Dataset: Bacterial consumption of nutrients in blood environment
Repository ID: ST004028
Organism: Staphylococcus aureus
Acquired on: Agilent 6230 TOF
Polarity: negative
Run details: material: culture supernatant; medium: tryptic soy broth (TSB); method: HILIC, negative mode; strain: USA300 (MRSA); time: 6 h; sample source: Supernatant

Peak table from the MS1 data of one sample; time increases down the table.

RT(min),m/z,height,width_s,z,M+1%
16.69,366.917,5.9e3,19,-,-
16.74,298.898,5.8e3,13,-,-
16.74,280.937,5.8e3,21,-,-
16.79,270.799,7.3e3,269,-,-
16.86,357.015,7.3e3,9,-,-
16.86,333.079,6.0e3,122,-,-
16.91,237.951,9.0e3,6,-,-
16.91,154.892,6.8e3,11,-,-
16.91,212.840,6.7e3,12,-,-
16.96,192.940,9.4e3,123,-,-
16.96,272.954,6.8e3,168,-,-
16.97,280.833,5.8e3,13,-,-
17.01,296.902,1.0e4,45,-,-
17.01,222.879,5.7e3,21,-,-
17.12,90.135,1.2e4,39,-,-
17.21,154.887,8.6e3,43,-,-
17.31,103.973,6.4e3,120,-,-
17.34,222.876,5.9e3,22,-,-
17.36,90.135,1.2e4,17,-,-
17.37,124.993,5.7e3,105,-,-
17.39,357.016,6.7e3,11,-,-
17.41,357.012,7.0e3,28,-,-
17.42,1021.622,7.8e3,9,-,-
17.61,154.888,8.1e3,11,-,-
17.66,1021.610,8.0e3,8,-,-
17.71,296.904,9.0e3,29,-,-
17.76,414.966,1.0e4,66,-,-
17.79,222.875,5.8e3,12,-,-
17.82,237.954,7.0e3,18,-,-
17.84,154.884,8.1e3,5,-,-
17.87,298.893,6.2e3,84,-,-
17.90,289.947,5.8e3,230,-,-
18.00,1021.646,8.1e3,7,-,-
18.07,154.885,8.2e3,5,-,-
18.09,212.842,5.7e3,38,-,-
18.12,172.862,1.1e4,382,-,-
18.14,222.874,6.3e3,20,-,-
18.15,90.136,1.2e4,10,-,-
18.20,1021.633,8.2e3,14,-,-
18.25,280.830,6.0e3,45,-,-
18.37,237.955,5.7e3,7,-,-
18.40,137.006,5.6e3,9,-,-
18.42,246.926,7.2e3,45,-,-
18.42,191.854,5.7e3,240,-,-
18.45,357.013,5.9e3,9,-,-
18.54,90.138,1.2e4,21,-,-
18.54,154.888,8.6e3,34,-,-
18.57,137.008,5.9e3,4,-,-
18.60,1022.788,6.3e3,9,-,-
18.60,222.877,5.8e3,29,-,-
18.65,154.884,8.2e3,11,-,-
18.65,366.920,6.6e3,25,-,-
18.67,91.565,5.9e3,7,-,-
18.72,240.952,6.9e3,12,-,-
18.80,137.007,6.4e3,24,-,-
18.84,235.031,6.6e3,185,-,-
18.85,296.902,9.3e3,28,-,-
18.87,1037.998,7.8e3,190,-,-
18.90,240.955,7.3e3,23,-,-
18.90,246.926,6.3e3,72,-,-
18.92,357.008,9.0e3,85,-,-
18.92,222.873,5.9e3,18,-,-
18.95,212.845,5.6e3,11,-,-
19.00,90.137,1.1e4,7,-,-
19.09,111.870,8.7e3,20,-,-
19.10,280.830,6.8e3,233,-,-
19.12,1022.792,6.0e3,25,-,-
19.17,90.134,1.1e4,11,-,-
19.24,240.950,6.0e3,9,-,-
19.25,235.032,6.1e3,34,-,-
19.27,296.907,7.6e3,6,-,-
19.32,489.012,5.7e3,36,-,-
19.34,240.954,7.3e3,53,-,-
19.40,222.873,6.4e3,30,-,-
19.42,296.906,8.0e3,6,-,-
19.42,365.032,6.1e3,50,-,-
19.44,296.900,8.0e3,10,-,-
19.44,1021.640,7.4e3,7,-,-
19.45,103.973,6.3e3,90,-,-
19.52,154.886,9.2e3,39,-,-
19.70,90.136,1.1e4,6,-,-
19.74,211.931,6.9e3,44,-,-
19.75,489.017,6.1e3,17,-,-
19.80,366.920,7.1e3,64,-,-
19.89,212.927,5.9e3,54,-,-
19.90,1022.784,6.8e3,16,-,-
19.94,154.886,8.8e3,35,-,-
19.94,296.907,7.6e3,11,-,-
20.05,489.012,6.4e3,25,-,-
20.07,1021.636,8.5e3,14,-,-
20.14,288.859,9.8e3,120,-,-
20.20,296.902,8.3e3,20,-,-
20.22,1021.611,7.8e3,12,-,-
20.22,246.926,6.2e3,63,-,-
20.32,211.936,5.9e3,12,-,-
20.34,90.143,1.1e4,4,-,-
20.35,164.920,6.4e3,11,-,-
20.42,1022.792,6.0e3,22,-,-
20.44,1037.995,8.4e3,71,-,-
20.54,103.973,5.9e3,20,-,-
20.55,489.017,5.9e3,23,-,-
20.55,164.915,5.7e3,7,-,-
20.70,222.873,6.2e3,42,-,-
20.74,212.842,7.0e3,122,-,-
20.74,1037.980,6.2e3,6,-,-
20.77,90.138,1.1e4,8,-,-
20.77,240.953,6.7e3,22,-,-
20.85,111.864,8.7e3,9,-,-
20.90,346.902,5.8e3,41,-,-
21.00,211.931,7.2e3,77,-,-
21.00,212.928,5.9e3,30,-,-
21.04,366.920,7.6e3,57,-,-
21.09,164.919,6.1e3,26,-,-
21.09,94.011,5.8e3,95,-,-
21.10,258.819,6.0e3,197,-,-
21.12,154.885,9.2e3,52,-,-
21.15,90.138,1.1e4,18,-,-
21.17,1021.654,8.6e3,7,-,-
21.19,346.907,6.0e3,8,-,-
21.19,212.840,5.7e3,22,-,-
21.22,1035.805,7.6e3,6,-,-
21.29,111.865,9.0e3,13,-,-
21.29,270.799,7.6e3,100,-,-
21.30,1037.997,7.9e3,57,-,-
21.32,137.007,6.7e3,179,-,-
21.34,237.952,1.1e4,293,-,-
21.34,1021.637,9.3e3,13,-,-
21.35,489.016,5.9e3,31,-,-
21.39,296.901,8.1e3,12,-,-
21.57,296.906,8.0e3,6,-,-
21.59,111.869,9.0e3,13,-,-
21.67,296.907,7.9e3,16,-,-
21.67,346.907,6.0e3,47,-,-
21.67,212.928,5.8e3,32,-,-
21.70,62.989,5.6e3,123,-,-
21.72,212.841,7.4e3,110,-,-
21.72,365.031,6.3e3,121,-,-
21.79,240.954,6.0e3,13,-,-
21.85,298.895,5.7e3,24,-,-
21.92,164.917,6.4e3,13,-,-
21.97,489.021,7.5e3,46,-,-
21.97,246.926,6.0e3,125,-,-
21.98,1021.640,8.0e3,10,-,-
22.00,365.031,6.0e3,79,-,-
22.03,164.919,5.7e3,19,-,-
22.12,1021.657,7.7e3,6,-,-
22.20,296.906,7.8e3,7,-,-
22.27,1037.998,8.3e3,19,-,-
22.28,222.873,7.1e3,93,-,-
22.28,211.930,6.4e3,19,-,-
22.30,239.826,8.6e3,11,-,-
22.32,346.902,6.0e3,38,-,-
22.37,90.139,1.1e4,17,-,-
22.37,346.909,5.8e3,14,-,-
22.45,211.931,7.7e3,51,-,-
22.47,296.905,7.5e3,13,-,-
22.47,489.015,6.2e3,9,-,-
22.58,1022.790,6.0e3,21,-,-
22.60,296.901,8.4e3,7,-,-
22.70,289.947,6.7e3,48,-,-
22.73,164.919,6.1e3,7,-,-
22.75,296.904,7.9e3,12,-,-
22.77,1037.996,7.5e3,63,-,-
22.80,346.907,6.1e3,27,-,-
22.82,289.944,6.5e3,11,-,-
22.83,111.869,9.0e3,11,-,-
22.85,91.569,6.8e3,19,-,-
22.97,222.872,6.4e3,30,-,-
22.98,137.008,6.4e3,66,-,-
23.02,286.861,9.5e3,428,-,-
23.03,1021.632,8.0e3,13,-,-
23.12,296.902,8.8e3,15,-,-
23.13,240.954,6.2e3,32,-,-
23.17,164.919,6.6e3,18,-,-
23.18,1021.611,8.3e3,12,-,-
23.18,212.928,6.5e3,105,-,-
23.25,90.136,1.1e4,10,-,-
23.35,222.873,6.1e3,25,-,-
23.37,1021.649,8.3e3,9,-,-
23.37,154.887,7.9e3,18,-,-
23.45,1021.637,7.9e3,12,-,-
23.48,489.016,6.9e3,36,-,-
23.55,346.905,6.2e3,24,-,-
23.65,1038.003,6.4e3,11,-,-
23.67,1021.654,8.2e3,10,-,-
23.67,1022.788,6.4e3,20,-,-
23.75,296.901,7.8e3,13,-,-
23.75,240.953,5.9e3,10,-,-
